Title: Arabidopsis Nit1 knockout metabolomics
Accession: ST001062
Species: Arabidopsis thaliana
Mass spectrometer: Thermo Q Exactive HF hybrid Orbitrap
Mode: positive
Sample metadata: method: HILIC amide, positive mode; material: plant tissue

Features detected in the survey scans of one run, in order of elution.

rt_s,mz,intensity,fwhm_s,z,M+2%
566,278.0640,1.7e6,3,-,-
566,174.4823,9.3e5,7,-,-
567,175.1358,1.2e6,5,-,-
567,306.2027,1.5e6,6,-,-
567,218.1504,1.1e6,3,-,-
567,160.0792,1.1e6,179,-,-
567,260.0535,1.1e6,3,-,-
568,85.0286,1.8e6,3,-,-
568,325.1135,1.7e6,3,1,-
568,97.0286,1.7e6,3,-,-
568,145.0497,1.7e6,7,-,-
568,174.4848,1.5e6,6,-,-
568,343.1240,1.5e6,3,-,-
568,175.7575,1.4e6,6,-,-
568,163.0602,1.2e6,2,-,-
568,127.0392,1.6e6,3,-,-
568,342.1400,1.4e6,3,-,-
568,415.2559,1.2e6,3,-,-
568,170.0928,1.0e6,5,-,-
569,350.2289,8.0e6,5,1,-
569,244.0932,4.9e6,2,-,-
569,130.0864,3.2e6,1,-,-
569,307.1616,1.9e6,6,-,-
569,337.1974,1.9e6,4,1,-
569,221.1499,1.7e6,8,-,-
569,275.0530,1.7e6,2,-,-
569,471.2088,9.7e5,2,-,-
569,276.1194,2.4e6,3,1,-
569,246.1816,2.0e6,3,-,-
570,84.0809,4.4e6,2,1,-
570,786.1658,1.6e6,2,1,-
570,284.0803,1.5e6,2,-,-
570,355.1551,3.4e6,5,1,-
570,289.1510,1.9e6,3,1,-
570,129.1024,1.6e6,3,-,-
571,351.1880,1.3e6,5,1,-
571,304.2234,2.3e6,5,1,-
571,367.1397,1.1e6,3,-,-
572,411.2719,6.9e6,5,-,-
572,74.0965,2.0e6,20,-,-
572,296.0980,1.8e6,9,-,-
572,118.0652,1.8e6,3,-,-
572,100.0758,7.2e6,10,-,-
572,318.2027,2.9e6,3,1,-
573,146.1654,5.8e6,11,1,-
573,393.2348,3.0e6,3,1,-
573,316.1635,9.9e5,3,-,-
573,134.1006,6.7e6,3,1,-
573,260.0534,6.5e6,2,1,-
573,130.0865,6.2e6,3,-,-
573,70.0653,4.4e6,4,1,-
574,301.2238,3.0e6,3,1,-
574,273.1196,1.7e6,4,1,-
574,412.2756,1.5e6,5,1,-
574,134.0944,9.2e5,4,-,-
574,260.1551,9.2e5,5,2,-
574,278.0639,2.1e6,4,-,-
574,246.1563,1.6e6,3,-,-
575,102.0551,5.6e6,3,-,-
575,261.0374,4.9e6,6,1,-
575,74.0965,1.7e6,2,-,-
575,247.1403,3.6e6,3,1,11
575,375.1989,1.4e6,3,-,-
575,246.0975,1.0e6,6,-,-
576,219.0056,1.8e6,3,1,-
576,264.1081,1.6e6,7,1,-
576,275.1241,7.5e6,2,1,-
576,262.1037,3.1e6,4,1,-
576,204.1346,3.0e6,3,1,11
576,237.0161,2.1e6,4,-,-
576,273.0373,1.4e6,4,1,-
577,424.1024,2.0e6,3,1,-
577,358.1614,1.9e6,3,-,-
577,138.0894,1.6e6,5,-,-
577,221.0770,9.3e5,3,-,-
577,219.1342,9.0e5,3,-,-
578,102.0551,5.3e6,13,-,-
578,74.0602,2.3e6,12,-,-
578,118.0653,1.7e6,8,-,-
578,73.2939,1.3e6,6,-,-
578,378.1157,9.3e5,3,-,-
579,360.1505,4.7e6,3,1,-
579,471.1828,2.4e6,5,1,-
579,119.0817,1.8e6,5,-,-
579,343.1241,9.8e5,3,-,-
580,286.1402,2.6e6,2,1,-
580,123.0554,2.3e6,1,-,-
580,74.0965,1.9e6,6,-,-
580,221.1135,1.2e6,3,-,-
580,538.1278,9.4e5,3,-,-
580,359.1754,2.0e6,3,1,9
581,123.0554,6.3e6,2,1,-
581,315.1853,1.6e6,3,1,-
581,136.0620,1.5e6,3,-,-
581,302.1174,1.1e6,4,-,-
581,250.0935,1.0e6,4,-,-
581,264.1922,1.0e6,3,-,-
581,332.5622,5.9e6,3,2,-
581,421.1215,2.7e6,3,1,-
581,84.0445,2.5e6,3,-,-
581,248.0881,1.5e6,2,-,-
581,298.0972,1.4e6,4,1,-
581,184.0637,1.1e6,8,-,-
581,283.1867,1.1e6,2,-,-
581,184.0650,9.7e5,10,-,-
582,258.1105,2.1e6,17,-,-
582,308.1092,1.8e6,5,1,-
582,249.0543,1.2e6,2,-,-
582,184.0812,9.9e5,8,-,-
582,290.0987,2.7e6,4,-,-
582,109.0286,1.4e6,2,-,-
583,401.0614,1.9e6,2,1,-
583,258.1452,1.2e6,3,-,-
583,207.0056,7.9e6,3,1,-
583,123.0554,2.9e6,4,-,-
583,109.0286,2.2e6,2,-,-
583,235.0928,1.8e6,7,-,-
583,444.1036,1.6e6,3,1,-
583,273.1434,1.2e6,3,2,-
583,503.0568,1.2e6,2,-,-
583,455.1512,1.1e6,2,-,-
583,283.0193,9.0e5,3,-,-
584,309.1296,7.8e6,9,1,-
584,277.1398,5.1e6,2,1,-
584,502.1167,4.4e6,2,1,-
584,293.0984,2.9e6,6,-,-
584,295.1140,2.8e6,7,1,-
584,200.0321,2.3e6,3,-,-
584,306.6541,1.9e6,3,2,-
584,310.1136,1.9e6,7,1,-
584,248.1244,1.7e6,3,-,-
584,306.0952,1.6e6,3,-,-
584,332.1456,1.5e6,2,-,-
584,268.1031,1.3e6,8,-,-
584,65.7704,1.2e6,6,-,-
584,260.0534,1.1e6,3,-,-
584,293.1169,2.1e6,2,-,-
584,74.0965,2.0e6,15,-,-
584,231.0982,1.0e6,5,-,-
585,100.0758,7.3e6,7,-,-
585,595.1041,2.9e6,3,1,-
586,304.1619,4.1e6,2,1,-
586,380.1321,3.1e6,2,1,-
586,669.1407,2.1e6,2,-,-
586,265.0922,1.9e6,6,-,-
586,83.7667,1.8e6,2,-,-
586,118.0653,1.7e6,6,-,-
586,344.1459,1.5e6,2,-,-
586,83.7683,1.2e6,2,-,-
586,184.0833,1.1e6,11,-,-
586,205.1185,9.7e5,3,-,-
586,357.0561,9.3e5,2,-,-
586,338.0765,9.2e5,3,-,-
586,489.1154,1.4e6,3,1,-
586,276.1558,1.3e6,4,1,-
586,285.1196,1.0e6,3,-,-
587,251.1669,1.4e6,3,-,-
587,302.1174,9.5e5,4,-,-
587,118.0864,3.5e6,18,-,-
587,116.0708,2.4e6,16,-,-
587,251.1604,1.7e6,4,-,-
587,177.0872,1.7e6,4,-,-
587,301.6543,1.5e6,2,2,-
587,444.2362,1.2e6,2,2,-
587,147.0669,1.1e6,186,-,-
587,305.1350,1.1e6,9,-,-
587,164.0741,3.8e6,3,-,-
587,233.1247,2.2e6,2,-,-
587,204.1345,9.2e5,3,-,-
587,265.1397,9.1e5,4,-,-
588,309.1659,1.2e6,3,1,-
588,314.1350,9.4e5,2,-,-
589,88.0758,4.8e6,4,-,-
589,662.2147,1.8e6,4,1,-
589,246.2179,1.0e6,2,-,-
589,144.0657,2.4e6,1,1,-
589,207.0978,1.5e6,3,1,-
590,144.0657,6.1e6,2,1,-
590,130.0500,6.0e6,2,-,-
590,168.0657,4.7e6,2,1,-
590,608.0896,2.7e6,2,1,-
590,96.0445,2.1e6,2,-,-
590,126.0551,2.1e6,3,1,-
590,98.0602,1.2e6,5,-,-
591,133.0279,3.8e6,5,-,-
591,262.1401,2.6e6,2,1,-
591,248.0220,1.2e6,5,-,-
591,290.1463,1.3e6,3,-,-
592,118.0864,3.5e6,12,-,-
592,251.1603,1.2e6,3,-,-
592,130.0500,7.9e6,2,-,-
592,339.1402,2.4e6,15,-,-
592,293.0983,1.8e6,11,1,-
592,210.0611,1.2e6,6,-,-
592,290.0986,1.2e6,6,1,-
593,187.0004,4.4e6,6,1,-
593,148.0605,2.6e6,10,-,-
593,102.0551,2.2e6,5,-,-
593,298.1876,1.8e6,3,1,-
593,118.0653,1.7e6,19,1,-
